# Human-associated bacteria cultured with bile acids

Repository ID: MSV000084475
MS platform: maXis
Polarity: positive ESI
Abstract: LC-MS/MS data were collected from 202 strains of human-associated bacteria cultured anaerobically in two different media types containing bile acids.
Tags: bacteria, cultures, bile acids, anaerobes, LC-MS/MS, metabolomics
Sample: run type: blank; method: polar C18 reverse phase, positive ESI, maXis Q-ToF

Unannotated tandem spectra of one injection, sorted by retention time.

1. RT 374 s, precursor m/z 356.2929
340.3463[33]
338.3349[24]
331.2629[22]
315.2693[24]
299.0825[21]
296.3226[23]
255.1213[17]
220.0589[21]
218.9041[19]
189.0312[17]
176.9927[29]
166.0850[19]
161.0804[21]
149.0467[18]
143.0745[20]
139.0764[22]
133.0515[49]
107.9525[25]
106.0697[89]
102.9976[21]
102.0797[33]
99.0119[19]
97.0837[23]
96.9758[24]
90.9590[78]
88.0583[30]
78.9663[27]
76.9841[100]

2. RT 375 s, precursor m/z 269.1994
263.0894[46]
242.9180[43]
221.1136[43]
198.1080[31]
187.1102[25]
186.2058[100]
139.0991[40]
128.9410[49]
97.0482[58]
95.0686[36]
80.9271[41]

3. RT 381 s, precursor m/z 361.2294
361.2297[100]
358.3634[28]
345.1280[9]
317.1982[7]
316.1783[7]
315.1685[8]
304.1174[10]
249.0958[5]
230.1132[7]
226.9427[18]
200.1320[8]
198.1254[5]
197.1522[5]
158.9503[17]
128.9333[7]
90.9573[64]
83.0399[5]
76.9840[6]

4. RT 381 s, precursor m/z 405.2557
405.2570[100]
347.2089[4]
307.1484[5]
284.9048[3]
269.9836[4]
242.9023[3]
224.8726[6]
200.9442[4]
184.8723[4]
119.9351[6]
90.9570[5]

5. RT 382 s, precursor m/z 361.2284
361.2292[100]
359.2484[2]
359.1484[1]
358.3629[3]
344.2525[3]
331.1820[1]
326.1605[3]
276.2035[3]
251.1068[2]
226.9362[2]
186.9035[2]
161.0826[3]
158.9491[5]
123.0989[3]
121.0471[3]
111.0940[2]
98.9826[2]
90.9568[12]
88.0534[2]
80.9801[3]

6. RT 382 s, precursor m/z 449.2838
449.2843[100]
446.3141[2]
414.2794[2]
387.2784[1]
319.2207[1]
315.1855[3]
285.0055[1]
284.2874[2]
226.0368[1]
221.1061[1]
207.0213[2]
201.0659[1]
199.0813[3]
198.9469[1]
192.9215[2]
188.0483[1]
186.0719[4]
150.0123[1]
128.9357[11]
123.0239[2]
107.9470[2]

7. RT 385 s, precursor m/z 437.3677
435.2992[51]
435.2622[52]
420.3406[100]
403.3152[79]
385.3042[76]
384.3245[94]
339.2971[59]
331.8639[40]
321.2001[62]
300.0704[71]
296.1463[46]
294.2312[44]
254.8852[57]
252.8620[68]
234.9070[54]
189.1511[70]
184.8712[54]
178.9693[57]
174.9594[41]
171.1032[90]
163.1330[48]
163.0961[79]
160.9582[70]
158.9513[54]
142.9484[52]
135.1017[68]
128.9384[83]
81.0496[81]

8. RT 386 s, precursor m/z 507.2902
507.2923[100]
505.5497[16]
504.3448[12]
493.3060[9]
465.2030[10]
462.2999[9]
447.2516[11]
442.8954[10]
438.2097[10]
393.1770[8]
372.9190[11]
361.2245[9]
317.1953[8]
313.2544[8]
312.9342[9]
278.2104[8]
256.2550[11]
248.0720[7]
238.9176[11]
236.1544[9]
224.8652[12]
204.9053[8]
200.9387[16]
184.8667[9]
173.0822[9]
171.0464[12]
164.9067[8]
111.0320[9]

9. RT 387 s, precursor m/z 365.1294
347.1096[12]
304.0532[8]
200.9351[9]
158.9486[62]
131.9832[8]
108.9688[9]
90.9574[100]

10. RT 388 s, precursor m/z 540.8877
538.3302[10]
411.1276[7]
405.1982[9]
336.9256[6]
315.1817[8]
312.3007[5]
297.2184[6]
289.2010[7]
285.2845[5]
284.2829[8]
264.0851[9]
257.2630[15]
256.2508[8]
252.8698[8]
226.9402[5]
212.0302[7]
200.9401[100]
195.0831[7]
181.0334[6]
176.9626[7]
172.9626[7]
161.0404[6]
158.9506[21]
135.9909[7]
112.0284[6]
101.0251[7]
91.0381[6]
90.9564[7]

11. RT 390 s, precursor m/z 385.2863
385.2864[100]
383.1958[2]
365.1818[5]
329.1628[2]
327.1790[3]
315.1834[5]
299.0550[25]
299.0084[3]
295.1475[3]
293.1609[3]
285.0055[3]
281.0453[7]
252.8666[3]
247.0883[4]
243.0417[3]
226.0436[3]
225.0326[34]
223.0535[19]
211.0671[3]
207.0219[16]
188.0128[4]
167.0404[3]
161.1115[5]
149.0282[7]
142.9477[3]
135.0645[4]
132.9985[3]
95.0646[3]

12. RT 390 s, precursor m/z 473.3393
473.3409[100]
471.3077[18]
469.1894[3]
466.5033[5]
415.3007[5]
415.2696[5]
405.1909[7]
365.1433[7]
344.2146[7]
338.3349[4]
336.2384[5]
291.1665[5]
252.8610[3]
242.2284[11]
212.9494[4]
201.9408[5]
200.9380[18]
90.9592[6]

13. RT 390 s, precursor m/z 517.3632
517.3701[100]
500.3328[8]
454.0495[3]
375.2321[3]
334.0660[6]
317.1883[4]
277.1089[6]
276.0156[6]
275.1388[5]
270.2379[4]
264.9227[5]
257.2591[5]
249.1031[4]
245.0210[5]
196.1940[5]
174.9385[3]
140.0518[5]
133.0671[6]
131.0710[5]
123.0644[7]
122.9357[4]
106.9446[5]
98.0337[7]

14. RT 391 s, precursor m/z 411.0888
411.0881[100]
409.2004[7]
366.3963[3]
343.9555[4]
284.2588[6]
242.2344[6]
227.1857[4]
213.2300[4]
195.1623[5]
156.9464[4]
140.9536[6]
131.0712[6]
119.0715[6]
113.0427[6]
82.9268[5]

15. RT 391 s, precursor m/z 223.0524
211.0059[17]
208.9996[60]
207.0195[100]
206.9871[25]
199.1491[31]
190.9961[32]
189.0067[21]
165.9560[19]
155.9590[25]
151.0093[28]
130.9327[26]

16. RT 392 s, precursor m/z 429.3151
429.3148[100]
427.2989[6]
413.2914[3]
405.1895[3]
385.3141[3]
365.2745[2]
312.2918[2]
309.2686[2]
232.0455[2]
226.9408[16]
226.8575[2]
185.1402[3]
158.9494[26]
132.9535[3]
119.0727[3]
91.0368[3]
90.9577[15]

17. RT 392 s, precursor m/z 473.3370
473.3425[100]
471.3129[19]
471.2302[3]
455.2906[3]
415.3168[3]
414.1698[4]
401.2218[3]
387.1850[4]
338.3419[5]
338.1102[4]
337.1196[4]
301.1155[3]
227.1919[4]
226.9358[3]
224.8694[4]
201.9418[4]
200.9394[26]
90.9586[7]

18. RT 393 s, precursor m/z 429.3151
429.3140[100]
427.3005[5]
372.2747[3]
371.2659[3]
363.0771[4]
362.2361[4]
325.3239[4]
324.3178[2]
315.0468[2]
304.8599[3]
268.2948[3]
226.9382[9]
212.2224[3]
192.0781[4]
184.8775[3]
159.2066[4]
158.9501[38]
90.9578[52]

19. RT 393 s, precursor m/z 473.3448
473.3401[100]
471.3600[8]
471.0872[3]
454.0137[6]
445.2682[5]
433.2073[5]
414.1833[4]
411.1427[7]
377.2212[7]
268.1076[4]
255.2308[8]
227.1904[5]
226.0663[4]
200.9403[37]
184.8681[6]
102.9959[8]
90.9575[6]

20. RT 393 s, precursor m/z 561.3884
561.3958[100]
559.3335[13]
559.1246[6]
518.1327[8]
503.3620[7]
456.2007[8]
411.0825[14]
372.2929[8]
352.8997[11]
318.8440[5]
315.8936[6]
311.2772[6]
310.9246[8]
303.2253[8]
300.8070[8]
294.8599[11]
288.9165[9]
287.9067[9]
265.1533[17]
224.9644[8]
220.0971[11]
218.9121[9]
216.9339[9]
192.9110[8]
190.9238[7]
189.0826[9]
155.1304[11]
90.9555[8]

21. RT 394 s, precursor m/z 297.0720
284.0267[9]
283.0166[25]
281.0376[13]
279.2227[11]
272.1273[8]
268.2803[7]
266.9852[20]
265.0138[21]
254.2316[9]
250.9805[11]
249.9784[15]
235.1981[13]
226.9357[9]
221.1777[8]
186.2094[10]
184.8851[10]
184.8687[10]
158.9463[14]
131.0698[7]
125.0424[8]
121.0831[12]
111.0267[10]
105.0515[8]
90.9581[100]

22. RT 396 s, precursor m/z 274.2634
274.2663[100]
272.3161[8]
257.2584[5]
256.2562[12]
254.2373[8]
106.0703[7]
104.0461[8]
88.0573[12]

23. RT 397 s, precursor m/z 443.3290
443.3268[100]
441.4327[11]
441.3171[9]
439.1451[8]
427.2744[5]
401.2147[9]
378.2472[6]
377.2438[10]
311.2913[8]
304.9721[5]
283.2557[7]
259.0469[6]
243.1257[7]
241.0065[8]
240.9138[7]
214.1739[6]
201.1349[6]
197.1395[8]
184.1947[28]
174.1342[8]
128.9369[18]
106.9460[6]
99.0245[8]
90.9505[7]
85.0431[5]

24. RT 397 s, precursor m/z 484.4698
484.4668[100]
481.2563[9]
443.6642[9]
345.2288[8]
311.3009[7]
297.2117[9]
290.2144[13]
284.2897[20]
283.2569[48]
258.2477[8]
257.2586[9]
256.2545[50]
255.2223[56]
255.0299[8]
246.2295[16]
234.9019[10]
229.2226[33]
228.2218[80]
211.0394[9]
200.1928[8]
184.1900[9]
148.9209[8]
128.9342[13]
115.0540[9]
104.9769[9]
102.0761[12]
90.9589[16]
88.0553[22]

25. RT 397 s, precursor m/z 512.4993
512.5045[30]
510.5463[8]
510.2187[6]
509.2421[8]
486.3319[6]
352.8493[6]
343.1269[11]
313.3204[10]
286.8260[8]
284.2615[7]
283.2565[82]
274.2615[9]
264.9210[10]
262.8612[8]
257.2616[20]
257.2229[8]
256.2557[100]
243.8371[7]
242.8387[10]
228.2286[8]
208.9368[9]
199.1365[10]
182.8811[10]
176.9547[8]
170.9511[10]
165.0730[9]
128.9466[10]
88.0566[7]

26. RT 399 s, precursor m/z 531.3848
531.3835[100]
529.3600[4]
523.0641[2]
490.1638[1]
434.1112[2]
393.2205[1]
345.1526[2]
334.1296[2]
329.1914[2]
319.2181[3]
226.8615[1]
210.0433[2]
191.0124[2]
185.1127[2]
184.8768[5]
173.0703[2]
144.9147[2]

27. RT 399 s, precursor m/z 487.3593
487.3574[100]
485.4727[4]
485.3393[2]
485.1800[1]
484.4712[6]
476.9166[1]
460.3571[1]
376.3049[1]
322.2422[1]
311.2892[3]
303.0551[1]
284.2687[3]
283.2549[9]
256.2574[2]
256.2186[2]
247.2352[1]
240.2239[1]
232.0859[1]
229.2258[7]
228.2211[12]
212.0911[2]
211.1381[1]
200.1876[5]
158.9509[1]
128.9365[2]
102.0715[2]
88.0574[3]
80.9271[1]

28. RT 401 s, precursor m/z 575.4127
575.4116[100]
573.4894[2]
567.5878[1]
530.3823[1]
514.8109[2]
509.1024[3]
419.2664[3]
405.0168[2]
379.2237[2]
370.3520[2]
351.1326[2]
346.8023[3]
344.7889[1]
329.8375[2]
329.1842[1]
327.8775[2]
315.2019[3]
266.9405[2]
261.0989[1]
242.8406[1]
224.8773[2]
200.9516[3]
192.1116[2]
179.0504[3]
158.9454[2]
132.9687[2]
128.9359[4]

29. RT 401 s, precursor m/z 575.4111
575.4135[100]
573.4030[2]
541.8419[3]
526.1614[3]
519.1610[2]
513.3967[3]
511.2634[4]
492.9406[3]
415.2247[3]
378.9145[2]
356.0600[2]
346.7760[2]
318.2392[3]
281.2974[4]
263.8599[2]
239.1939[4]
202.9471[3]
185.8765[2]
184.8780[3]
162.8927[3]
158.9474[2]
142.9514[4]
90.9574[3]

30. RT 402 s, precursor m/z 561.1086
561.1141[100]
559.1865[7]
559.1278[23]
558.1487[9]
527.3276[10]
493.2970[12]
447.9557[10]
443.2636[9]
437.1959[13]
405.1912[10]
383.1423[8]
358.9424[14]
352.2740[9]
333.2346[14]
298.2303[8]
296.9186[8]
264.8464[12]
256.2495[8]
250.1710[9]
242.8408[10]
226.9442[10]
219.0078[10]
200.9407[23]
185.8779[8]
142.9949[16]
134.9894[11]
104.9785[18]
82.9288[13]

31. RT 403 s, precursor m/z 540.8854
539.2964[11]
538.2906[6]
481.2358[5]
463.2994[5]
419.2371[7]
399.2067[5]
350.1602[4]
320.8593[5]
312.2941[4]
311.2883[22]
303.3016[5]
294.8630[6]
284.2855[12]
283.2591[5]
282.2705[7]
274.2673[8]
256.2566[37]
252.8691[10]
250.8753[5]
224.8718[6]
202.9513[5]
200.9397[100]
184.8811[6]
177.0795[5]
102.0731[5]
90.9574[6]
88.0539[5]
85.0808[12]

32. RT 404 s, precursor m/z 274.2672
274.2663[100]
259.0925[4]
256.2607[7]
254.2384[16]
248.1784[6]
230.2313[5]
185.8761[3]
152.1111[6]
138.1133[4]
118.0691[6]
106.0665[10]
102.0730[4]
88.0546[12]
85.0808[5]

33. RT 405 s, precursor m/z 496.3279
496.3242[28]
494.4660[5]
483.0638[6]
449.2997[6]
445.3431[5]
431.2348[4]
377.4373[5]
377.1404[4]
363.1358[4]
346.7758[8]
333.2581[6]
294.9580[6]
294.9290[4]
294.8563[9]
283.2579[5]
279.1509[5]
248.0114[4]
226.9414[86]
213.2275[4]
212.2249[6]
205.1773[5]
169.0332[5]
158.9486[100]
124.1019[4]
123.0990[5]
109.0790[5]
90.9585[48]
83.0405[5]

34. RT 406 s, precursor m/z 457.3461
457.3478[100]
455.2228[5]
454.2462[5]
353.8340[3]
346.2095[7]
318.2365[5]
300.8410[6]
288.1386[5]
284.8447[6]
256.2606[10]
253.8758[5]
252.8699[5]
212.1890[3]
199.1378[5]
187.0302[5]
184.8758[33]
107.0679[6]
88.0599[7]

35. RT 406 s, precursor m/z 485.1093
485.1089[100]
483.3349[19]
443.2397[12]
409.1093[9]
381.1050[9]
343.2157[9]
305.1435[9]
301.0319[10]
288.1447[10]
288.0578[9]
283.2569[11]
271.1240[15]
262.8618[10]
256.2556[10]
255.2229[11]
244.8335[9]
241.9084[13]
233.1146[10]
229.2199[12]
228.2339[15]
227.1959[10]
207.0866[9]
194.9876[9]
184.8744[38]
184.1974[13]
158.9537[9]
111.0659[12]
90.9551[10]

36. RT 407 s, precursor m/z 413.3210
413.3214[100]
374.1824[6]
371.1691[6]
346.2161[8]
344.2115[9]
252.8647[5]
193.0765[7]
182.8838[8]
148.8304[5]
140.0104[8]
123.0252[8]
119.0678[18]

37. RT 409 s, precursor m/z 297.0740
284.0150[6]
283.0201[39]
282.9232[5]
281.0381[17]
268.9866[16]
266.0091[8]
265.0103[23]
256.2573[8]
254.1548[9]
252.1138[5]
207.0157[10]
185.8755[14]
184.8733[69]
179.0609[11]
124.1052[8]
100.0568[9]
95.0646[8]
91.9616[12]
90.9574[100]

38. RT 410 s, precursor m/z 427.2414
427.2389[9]
381.3178[5]
358.1537[4]
357.1449[5]
352.3700[6]
340.2857[5]
333.0625[4]
316.1146[5]
315.1316[7]
315.1105[10]
302.1410[5]
301.1385[11]
290.1419[6]
289.1515[4]
265.1165[5]
228.2186[5]
226.9408[17]
224.9748[6]
191.1739[7]
189.0045[8]
184.8703[4]
158.9498[33]
121.0844[7]
90.9590[100]

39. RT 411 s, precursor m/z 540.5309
540.5343[66]
537.2451[3]
313.2958[4]
312.2881[20]
311.2884[64]
302.3028[5]
286.2671[3]
285.2895[13]
284.2870[30]
284.2546[9]
283.2527[50]
274.2661[5]
266.8481[4]
258.2641[4]
257.2586[13]
256.2533[100]
256.2145[4]
254.8901[3]
240.2608[6]
203.0185[4]
200.9408[98]
184.8762[7]
159.9525[3]
134.0340[3]
125.0596[3]
102.0742[11]
88.0574[7]
85.0831[3]

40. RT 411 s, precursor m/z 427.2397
427.2393[29]
425.3369[4]
425.1649[3]
375.2002[5]
375.1552[3]
361.1343[4]
357.1382[5]
315.1092[8]
301.1318[3]
295.1651[3]
259.2003[4]
227.1161[4]
226.9389[32]
217.0840[5]
184.8766[4]
180.9148[4]
177.0712[3]
170.9903[3]
167.0897[22]
165.9965[4]
158.9499[48]
156.9353[5]
128.9375[3]
90.9576[100]

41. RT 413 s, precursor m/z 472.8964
471.3227[100]
469.2418[8]
409.2841[9]
405.1854[9]
340.8635[5]
336.9119[6]
325.2745[9]
258.1390[7]
234.1009[11]
226.8619[7]
221.0674[11]
214.2262[8]
200.9396[92]
171.0541[7]
134.0029[10]
132.9699[13]
90.9568[8]

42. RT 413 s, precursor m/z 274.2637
274.2653[100]
256.2548[21]
255.2382[4]
231.1297[3]
218.0904[2]
206.9267[3]
184.8728[3]
153.0544[3]
151.0219[4]
137.1165[6]
109.0301[3]
107.0412[2]
106.0680[10]
102.0739[6]
90.0612[3]
88.0564[15]
85.0840[3]
80.9280[4]

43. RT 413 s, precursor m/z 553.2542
553.2537[100]
551.6298[7]
551.3518[3]
551.2673[2]
550.6318[9]
550.3708[2]
533.3712[2]
479.2492[2]
459.9785[2]
444.0404[2]
423.1594[3]
419.1789[11]
399.2105[2]
365.2120[2]
315.1476[2]
312.3005[3]
311.2792[2]
258.0067[2]
253.0946[3]
245.1111[2]
216.9157[3]
207.1243[2]
201.0537[2]
184.8752[4]
158.9477[3]
113.0517[2]
90.9603[7]
80.9278[3]

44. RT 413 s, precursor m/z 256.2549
256.2555[100]
254.2330[7]
240.0600[4]
239.0240[8]
216.1203[8]
214.2069[8]
212.2198[11]
201.1852[6]
134.0561[8]
116.0840[7]
111.0610[7]
111.0338[10]
102.0745[10]
88.0530[9]
85.0800[8]
81.0513[13]

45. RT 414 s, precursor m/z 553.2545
553.2554[100]
551.6207[11]
551.5083[2]
550.6376[10]
550.3580[2]
537.4000[2]
519.8376[4]
517.2917[3]
494.6737[3]
486.3472[2]
477.3327[2]
472.8974[2]
421.1700[2]
419.1825[5]
405.1530[4]
389.2570[3]
311.2877[2]
310.2829[2]
284.8033[3]
284.2475[3]
283.2548[6]
268.2949[2]
158.9508[4]
157.0473[2]
109.0114[2]
104.0532[3]
90.9573[3]
86.0841[2]

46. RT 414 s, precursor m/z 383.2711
383.2730[100]
337.2665[9]
315.1859[8]
283.1667[6]
196.1616[8]
184.8775[7]
184.0600[12]
170.0989[7]
169.0336[8]
150.0719[8]
124.0277[10]
95.0667[9]
94.0073[10]

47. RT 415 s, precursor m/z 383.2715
383.2747[100]
354.2046[5]
317.1808[6]
291.1863[7]
267.9594[5]
251.0944[7]
251.0631[7]
243.0821[6]
224.8725[6]
209.1784[8]
207.0900[6]
206.1403[6]
182.8832[6]
179.0579[8]
177.0778[5]
177.0056[6]
109.0882[14]
106.0649[6]

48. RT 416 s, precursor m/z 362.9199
361.2671[4]
361.1492[4]
275.0601[3]
226.9394[21]
212.0947[4]
184.8747[6]
158.9496[18]
146.1016[2]
125.0798[3]
109.0473[2]
90.9579[100]

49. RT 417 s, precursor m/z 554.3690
554.3669[100]
552.8573[11]
552.6363[22]
551.6263[17]
551.4268[7]
551.3902[9]
551.2651[9]
546.2510[12]
521.2184[7]
421.0124[7]
417.1062[9]
359.2433[11]
358.1389[7]
355.2887[6]
355.1874[7]
352.8880[13]
352.1663[9]
311.2905[7]
310.1582[7]
300.2294[10]
298.3008[10]
284.8041[13]
244.8365[8]
226.9298[7]
216.9057[8]
200.9435[10]
84.0443[9]
80.9261[7]

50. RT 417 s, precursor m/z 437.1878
437.1885[100]
435.2247[5]
434.3438[6]
434.2114[5]
420.2776[6]
371.1530[8]
363.2840[5]
347.2116[6]
320.2195[6]
264.0439[5]
261.1468[7]
253.8658[5]
252.8694[3]
250.9795[3]
243.1704[6]
238.0696[4]
213.1875[5]
185.8745[9]
184.8764[39]
156.9946[5]
146.9924[5]
139.0960[6]
128.9364[5]
90.9570[7]
80.9259[5]

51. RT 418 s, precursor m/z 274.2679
274.2648[100]
272.3178[3]
272.2505[4]
257.2572[6]
256.2559[18]
256.0972[3]
255.2408[4]
254.2404[11]
232.1089[2]
231.2286[3]
231.1134[3]
230.2318[5]
215.1008[4]
206.9820[3]
188.0806[3]
187.2149[4]
173.0835[3]
172.0754[3]
165.0748[4]
152.1325[3]
148.0682[3]
135.0659[4]
107.0718[3]
106.0706[12]
106.0527[3]
102.0711[3]
88.0569[23]
86.0411[3]
